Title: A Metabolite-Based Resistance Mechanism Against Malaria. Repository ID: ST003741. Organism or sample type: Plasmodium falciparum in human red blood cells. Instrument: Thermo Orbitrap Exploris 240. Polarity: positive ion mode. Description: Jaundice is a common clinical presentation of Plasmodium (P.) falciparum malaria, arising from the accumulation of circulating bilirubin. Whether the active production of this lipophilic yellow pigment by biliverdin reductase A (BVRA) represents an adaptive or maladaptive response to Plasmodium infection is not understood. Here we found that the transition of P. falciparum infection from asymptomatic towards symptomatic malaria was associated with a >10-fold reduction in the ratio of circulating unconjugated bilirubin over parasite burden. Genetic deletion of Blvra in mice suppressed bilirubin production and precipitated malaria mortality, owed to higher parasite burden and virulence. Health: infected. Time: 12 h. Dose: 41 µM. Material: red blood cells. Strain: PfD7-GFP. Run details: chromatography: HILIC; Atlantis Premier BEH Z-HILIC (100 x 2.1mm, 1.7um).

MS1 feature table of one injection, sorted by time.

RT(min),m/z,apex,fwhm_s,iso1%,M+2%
8.98,422.105,1.2e5,7,14,-
8.98,132.081,9.2e4,8,-,-
9.00,247.140,2.7e5,9,13,-
9.00,152.022,1.4e5,11,-,-
9.00,384.149,1.0e5,10,-,-
9.00,244.028,9.5e4,12,-,-
9.01,192.014,2.1e5,12,-,-
9.01,94.062,1.1e5,5,-,-
9.01,249.155,8.5e4,11,-,-
9.03,547.266,1.9e5,7,23,-
9.03,616.175,1.7e5,66,-,-
9.03,329.092,1.3e5,10,15,-
9.03,569.248,9.6e4,8,-,-
9.03,264.143,8.2e4,7,-,-
9.03,460.161,7.5e4,8,-,-
9.03,432.171,7.4e4,8,-,-
9.04,176.040,5.5e5,5,-,-
9.04,133.073,3.9e5,10,-,-
9.04,307.110,3.5e5,9,-,-
9.04,438.179,2.7e5,9,14,-
9.04,132.080,2.1e5,8,-,-
9.04,378.178,8.7e4,11,-,-
9.04,323.084,7.4e4,10,-,-
9.04,132.082,6.6e4,9,-,-
9.06,114.066,4.1e5,33,-,-
9.06,509.247,1.9e5,10,16,-
9.06,132.066,1.1e5,8,-,-
9.08,64.016,2.9e5,36,-,-
9.08,94.062,1.7e5,6,-,-
9.08,134.019,9.0e4,9,-,-
9.08,162.112,8.8e4,35,-,-
9.09,120.065,1.5e5,3,-,-
9.09,225.126,7.2e4,57,-,-
9.11,263.082,4.5e5,14,9,5
9.11,118.086,3.2e5,5,-,-
9.11,247.108,2.5e5,15,11,4
9.11,88.075,2.3e5,37,-,-
9.11,368.219,7.7e4,14,22,-
9.12,317.145,6.7e4,7,-,-
9.12,156.149,6.6e4,59,-,-
9.15,118.086,3.4e5,33,-,-
9.17,102.127,1.7e5,41,-,-
9.17,122.081,7.8e4,9,-,-
9.20,126.022,1.4e5,8,-,-
9.20,169.986,8.1e4,9,-,-
9.21,164.029,3.0e5,11,5,-
9.21,305.069,7.5e4,7,-,-
9.23,124.079,1.9e5,8,-,-
9.23,180.003,1.7e5,11,-,-
9.23,217.129,9.6e4,10,-,-
9.23,102.055,8.9e4,10,-,-
9.23,168.043,5.9e4,10,-,-
9.25,129.066,3.4e5,9,5,-
9.26,74.095,1.4e5,4,-,-
9.29,143.154,1.0e5,62,-,-
9.31,166.086,6.6e4,32,-,-
9.34,115.123,3.4e5,37,-,-
9.34,216.922,6.3e4,17,-,-
9.37,130.159,2.5e5,35,-,-
9.37,195.122,2.1e5,61,-,-
9.37,114.091,1.0e5,63,-,-
9.37,242.925,7.5e4,17,-,-
9.38,184.985,2.8e5,52,-,-
9.38,185.983,1.9e5,63,-,-
9.38,182.165,1.4e5,62,-,-
9.40,102.127,1.8e5,17,-,-
9.40,184.180,1.8e5,62,15,-
9.40,226.951,1.0e5,17,-,-
9.40,240.180,8.8e4,39,13,-
9.41,385.128,1.2e5,8,13,-
9.41,305.148,6.8e4,16,13,48
9.41,210.196,6.7e4,61,-,-
9.43,167.013,6.8e4,40,-,-
9.45,157.133,7.5e4,61,-,-
9.51,280.187,2.8e5,18,-,-
9.52,75.100,4.5e5,53,3,-
9.52,74.098,7.7e4,6,-,-
9.54,327.129,1.0e5,9,12,-
9.54,116.107,6.8e4,58,-,-
9.55,132.102,4.4e5,33,-,-
9.55,186.981,1.2e5,58,-,-
9.55,247.108,1.1e5,4,-,-
9.55,284.206,8.0e4,55,-,-
9.57,299.043,4.5e5,5,-,-
9.57,102.127,1.6e5,7,-,-
9.57,351.057,9.9e4,4,-,-
9.57,300.201,8.2e4,61,-,-
9.57,70.065,7.7e4,113,-,-
9.58,521.167,5.3e5,5,-,-
9.58,537.141,3.3e5,4,-,-
9.58,129.102,1.4e5,11,-,-
9.58,360.004,1.1e5,5,-,-
9.58,256.175,9.7e4,60,-,-
9.58,228.195,7.5e4,59,-,-
9.58,617.179,6.9e4,59,-,-
9.58,315.017,6.8e4,4,-,-
9.60,759.266,5.7e5,4,-,-
9.60,172.067,4.1e5,7,-,-
9.60,88.075,2.7e5,6,-,-
9.60,775.239,2.3e5,4,-,-
9.60,302.114,1.8e5,4,-,-
9.60,298.154,1.0e5,3,-,-
9.60,523.163,5.9e4,3,-,-
9.61,618.234,5.5e5,4,-,-
9.61,114.066,4.3e5,22,-,-
9.61,285.139,2.3e5,12,-,-
9.61,522.261,1.5e5,4,-,-
9.61,552.097,1.3e5,5,-,-
9.61,296.023,9.8e4,3,-,-
9.63,745.270,5.7e5,4,-,-
9.63,864.319,4.0e5,12,-,-
9.63,81.921,2.9e5,15,-,-
9.63,295.025,1.7e5,8,-,-
9.64,410.165,5.2e5,9,-,-
9.64,265.102,3.2e5,15,-,-
9.64,756.259,2.6e5,7,-,-
9.64,521.241,2.0e5,15,-,-
9.64,191.102,1.3e5,6,-,-
9.66,503.200,3.7e5,13,-,-
9.66,734.778,3.6e5,6,88,-
9.66,760.360,3.5e5,15,-,-
9.66,119.301,2.5e5,9,-,-
9.66,615.226,2.2e5,11,-,-
9.66,333.043,1.6e5,13,-,-
9.66,70.064,1.3e5,11,-,-
9.68,481.195,3.3e5,10,-,-
9.68,864.821,3.1e5,13,-,-
9.68,79.021,2.1e5,55,-,-
9.69,853.328,5.6e5,12,80,-
9.69,477.173,4.1e5,8,-,-
9.69,239.049,3.6e5,9,-,-
9.69,239.161,2.9e5,11,-,-
9.69,76.039,2.3e5,15,-,-
9.69,237.090,2.1e5,7,-,-
9.69,123.055,2.0e5,135,-,-
9.69,79.590,1.9e5,7,-,-
9.69,239.166,1.3e5,7,-,-
9.71,769.216,3.3e5,10,-,-
9.72,119.302,3.9e5,6,-,-
9.72,539.117,3.4e5,13,-,-
9.72,286.159,2.5e5,16,-,-
9.72,541.114,2.1e5,13,-,-
9.72,81.976,1.7e5,6,-,-
9.72,405.155,1.5e5,8,-,-
9.72,60.027,1.5e5,9,-,-
9.74,99.091,5.4e5,9,-,-
9.74,242.098,4.9e5,9,-,-
9.74,258.109,4.8e5,8,-,-
9.74,152.036,3.2e5,8,-,-
9.74,99.090,2.8e5,11,-,-
9.74,854.828,2.7e5,10,-,-
9.74,726.790,1.9e5,5,-,-
9.74,221.095,1.8e5,9,-,-
9.75,735.778,2.7e5,10,-,-
9.75,83.060,2.4e5,390,-,-
9.75,241.093,2.3e5,7,-,-
9.75,292.017,1.6e5,6,-,-
9.77,755.254,5.1e5,14,41,-
9.77,239.089,5.0e5,11,-,-
9.77,239.155,5.0e5,11,-,-
9.77,734.277,4.6e5,12,-,-
9.77,239.083,3.9e5,6,-,-
9.77,846.842,3.2e5,11,-,-
9.77,239.134,3.2e5,11,-,-
9.77,312.195,2.8e5,16,-,-
9.77,239.075,2.7e5,14,-,-
9.77,131.118,2.7e5,71,-,-
9.77,522.262,1.5e5,4,-,-
9.77,872.306,1.3e5,5,-,-
9.78,239.070,2.9e5,7,-,-
9.78,247.128,2.2e5,7,-,-
9.78,74.060,1.7e5,41,-,-
9.80,745.271,5.4e5,5,55,-
9.80,618.736,2.8e5,5,-,-
9.80,501.191,1.9e5,7,-,-
9.80,536.120,1.3e5,6,-,-
9.80,552.097,9.8e4,4,-,-
9.80,126.055,5.9e4,12,-,-
9.81,284.146,4.6e5,6,-,-
9.81,118.086,3.7e5,4,-,-
9.81,759.266,3.1e5,3,-,-
9.81,194.117,2.3e5,3,-,-
9.81,502.185,1.3e5,4,-,-
9.81,555.105,1.2e5,3,-,-
9.81,263.092,1.2e5,4,-,-
9.81,317.007,6.9e4,4,-,-
9.83,283.069,4.9e5,6,-,-
9.83,132.102,4.5e5,25,-,-
9.83,521.168,3.7e5,5,13,-
9.83,299.043,2.8e5,6,-,-
9.83,537.142,2.0e5,4,-,-
9.83,360.004,6.5e4,4,-,-
9.83,190.126,6.4e4,237,-,-
9.83,559.124,6.3e4,4,-,-
9.84,113.107,3.8e5,11,-,-
9.84,115.123,2.7e5,5,-,-
9.84,351.057,6.3e4,4,-,-
9.86,279.686,1.4e5,13,-,-
9.86,406.131,1.3e5,6,-,-
9.86,422.105,6.4e4,6,-,-
9.88,118.086,4.0e5,68,-,-
9.88,274.092,8.1e4,12,-,-
9.89,76.039,2.7e5,15,-,-
9.89,368.219,7.4e4,7,-,-
9.91,113.107,3.6e5,8,-,-
9.91,194.117,3.1e5,13,-,-
9.92,247.108,3.3e5,15,-,-
9.92,129.102,1.5e5,10,-,-
9.92,199.121,8.6e4,12,-,-
9.94,203.223,3.0e5,35,13,-
9.94,139.119,6.2e4,156,-,-
9.95,154.134,1.7e5,14,10,-
9.97,84.044,4.3e5,5,-,-
9.97,207.014,3.1e5,13,-,-
9.97,472.239,7.9e4,9,-,-
9.97,162.112,6.3e4,19,-,-
9.98,385.175,5.7e5,7,13,4
9.98,113.107,3.4e5,17,-,-
9.98,114.066,3.3e5,109,-,-
9.98,252.144,1.4e5,11,-,-
9.98,250.095,1.1e5,11,-,-
9.98,527.142,8.5e4,11,22,-
10.00,75.100,3.5e5,6,-,-
10.00,148.073,1.9e5,5,8,-
10.00,152.032,1.8e5,7,-,-
10.00,346.056,1.8e5,9,-,-
10.00,682.158,1.3e5,7,30,-
10.00,245.993,1.3e5,12,-,-
10.00,505.160,9.8e4,10,-,-
10.00,293.084,9.8e4,7,-,-
10.00,234.121,9.2e4,10,-,-
10.00,262.128,6.5e4,6,-,-
10.00,530.081,6.1e4,7,-,-
10.01,492.125,2.7e5,7,13,-
10.01,514.107,2.3e5,8,20,-
10.01,90.055,2.1e5,6,-,-
10.01,337.109,1.9e5,9,12,-
10.01,371.047,1.7e5,9,-,-
10.01,349.065,1.2e5,9,-,-
10.01,167.021,1.0e5,7,-,-
10.01,499.143,8.5e4,7,31,-
10.01,372.044,7.3e4,10,-,-
10.01,290.965,6.3e4,11,-,-
10.01,244.022,6.1e4,13,-,-
10.03,225.126,3.7e5,10,-,-
10.03,315.127,3.1e5,7,10,-
10.03,101.071,2.0e5,7,-,-
10.03,151.047,1.9e5,7,-,-
10.03,477.161,1.7e5,8,27,-
10.03,495.134,1.4e5,7,-,-
10.03,331.092,1.3e5,10,-,-
10.03,638.194,8.0e4,6,26,-
10.03,350.062,7.7e4,9,-,-
10.03,660.176,6.4e4,6,29,-
10.04,359.091,2.0e5,11,12,-
10.04,198.127,1.1e5,5,-,-
10.04,293.145,9.8e4,6,-,-
10.04,698.132,6.4e4,7,-,-
10.04,521.124,6.1e4,9,34,-
10.04,373.042,5.8e4,11,-,-
10.08,375.065,9.1e4,12,-,-
10.15,130.159,2.3e5,16,-,-
10.17,194.117,2.8e5,10,-,-
10.20,231.977,7.0e4,10,-,-
10.21,347.033,7.9e4,8,-,-
10.23,106.050,4.5e5,4,-,-
10.23,192.998,2.3e5,11,-,-
10.23,331.060,1.5e5,8,8,-
10.23,435.114,6.2e4,6,-,-
10.23,325.043,5.9e4,8,-,-
10.23,485.095,5.8e4,7,-,-
10.24,87.055,3.1e5,7,-,-
10.24,194.117,2.9e5,14,-,-
10.24,155.042,2.1e5,6,-,-
10.24,318.025,1.8e5,7,-,-
10.24,171.016,1.4e5,6,-,-
10.24,303.061,1.3e5,7,-,-
10.24,343.015,1.1e5,7,-,-
10.24,321.033,1.0e5,6,-,-
10.24,472.060,9.8e4,6,-,-
10.24,252.144,7.1e4,8,-,-
10.24,450.078,6.7e4,6,-,-
10.26,225.126,2.7e5,7,-,-
10.26,284.106,1.1e5,7,-,-
10.26,291.014,1.0e5,7,-,-
10.26,434.127,7.4e4,7,-,-
10.26,88.039,6.9e4,8,-,-
10.27,263.082,5.0e5,9,9,6
10.27,113.107,3.4e5,46,-,-
10.27,247.108,2.7e5,8,9,5
10.27,537.194,6.6e4,5,-,-
10.29,110.057,9.1e4,8,-,-
10.31,365.105,1.1e5,12,14,-
10.32,150.014,8.5e4,7,-,-
10.37,146.165,2.2e5,42,-,-
10.43,275.008,6.7e4,7,-,-
10.48,189.134,1.1e5,10,-,-
10.48,195.154,8.7e4,10,-,-
10.51,247.057,1.6e5,7,7,-
10.51,104.107,9.4e4,32,-,-
10.57,194.117,2.5e5,7,-,-
10.58,231.097,3.0e5,7,11,-
10.58,184.985,2.8e5,87,-,-
10.63,255.101,5.0e5,7,7,4
10.63,433.092,1.7e5,8,13,-
10.63,427.075,1.1e5,8,16,-
10.63,449.066,8.0e4,8,18,-
10.63,345.126,6.7e4,8,-,-
10.63,360.150,6.6e4,6,-,-
10.64,323.144,3.4e5,8,16,-
10.64,365.105,2.7e5,7,13,7
10.64,344.091,1.2e5,7,15,-
10.64,381.079,7.4e4,6,-,-
10.70,404.213,5.9e4,8,15,-
10.72,217.061,1.2e5,7,-,-
10.77,274.092,4.7e5,7,11,-
10.77,375.223,3.2e5,7,18,-
10.77,314.084,1.7e5,8,13,-
10.77,292.102,9.8e4,7,17,-
10.86,198.085,2.2e5,7,6,-
10.86,159.076,1.5e5,7,-,-
10.86,220.067,7.0e4,7,-,-
10.94,348.070,4.7e5,16,11,-
10.94,194.117,2.6e5,19,-,-
10.94,214.059,1.1e5,5,-,-
10.95,192.024,4.8e5,5,-,-
10.97,207.998,1.6e5,12,-,-
10.97,370.052,8.7e4,16,13,-
10.97,355.042,6.6e4,11,-,-
10.98,88.075,2.0e5,91,-,-
10.98,218.124,1.6e5,6,-,-
10.98,374.012,7.3e4,8,-,-
11.00,102.055,4.1e5,7,4,-
11.00,351.033,2.2e5,7,10,37
11.00,352.031,1.1e5,7,-,-
11.00,147.076,9.4e4,9,-,-
11.00,348.025,8.4e4,9,-,-
11.00,170.042,7.1e4,6,-,-
11.00,290.134,6.4e4,6,-,-
11.01,333.060,3.0e5,7,11,-
11.01,194.117,2.7e5,4,-,-
11.01,225.126,2.7e5,8,7,-
11.01,495.077,1.9e5,6,21,-
11.01,263.082,1.8e5,9,-,-
11.01,517.059,1.6e5,7,23,-
11.01,480.113,1.4e5,6,16,-
11.01,361.059,1.3e5,10,-,-
11.01,373.015,1.2e5,9,-,-
11.01,277.061,1.1e5,8,-,-
11.01,247.108,8.7e4,7,-,-
11.01,502.095,6.9e4,7,-,-
11.01,642.130,6.6e4,6,-,-
11.01,186.016,6.1e4,6,-,-
11.04,233.160,1.5e5,7,13,-
11.04,227.034,1.2e5,12,-,-
11.06,194.117,2.7e5,44,-,-
11.08,397.205,1.1e5,8,13,-
11.11,216.063,5.7e5,7,5,-
11.11,238.045,1.5e5,7,-,-
11.17,113.107,3.0e5,20,-,-
11.18,142.938,6.7e4,25,-,-
11.27,369.075,1.1e5,7,-,-
11.31,654.177,7.0e4,6,-,-
11.32,308.077,1.1e5,8,-,-
11.32,288.101,7.1e4,6,-,-
11.34,198.123,3.6e5,9,11,-
11.34,309.088,1.7e5,8,-,-
11.34,368.028,1.2e5,12,12,12
11.35,637.156,3.7e5,6,22,6
11.35,346.038,1.1e5,10,12,-
11.35,659.138,9.7e4,8,27,-
11.35,841.445,8.6e4,12,-,-
11.35,179.048,8.0e4,6,-,-
11.35,409.154,7.8e4,6,-,-
11.35,364.010,6.9e4,8,-,-
11.35,374.036,6.5e4,16,-,-
11.35,653.121,5.9e4,6,25,-
11.37,206.653,9.0e4,5,-,-
11.38,352.054,2.6e5,13,-,-
11.38,841.167,7.8e4,6,-,-
11.41,113.107,3.0e5,24,-,-
11.49,309.129,1.7e5,6,11,-
11.49,252.107,1.6e5,6,10,-
11.52,156.149,1.4e5,11,9,-
11.55,457.168,1.3e5,9,22,8
11.58,179.630,7.2e4,5,-,-
11.60,474.103,2.2e5,6,19,-
11.63,185.630,1.1e5,6,-,-
11.66,841.444,1.0e5,7,-,-
11.66,841.556,7.9e4,6,-,-
11.68,118.086,3.1e5,4,-,-
11.69,841.166,1.2e5,4,-,-
11.77,137.045,1.5e5,5,-,-
11.77,223.634,7.0e4,7,-,-
11.78,111.091,5.6e5,11,-,-
11.78,357.234,1.3e5,16,-,-
11.78,446.260,1.2e5,7,19,-
11.78,74.095,8.0e4,17,-,-
11.80,114.066,2.7e5,7,6,-
11.80,797.211,1.3e5,5,-,-
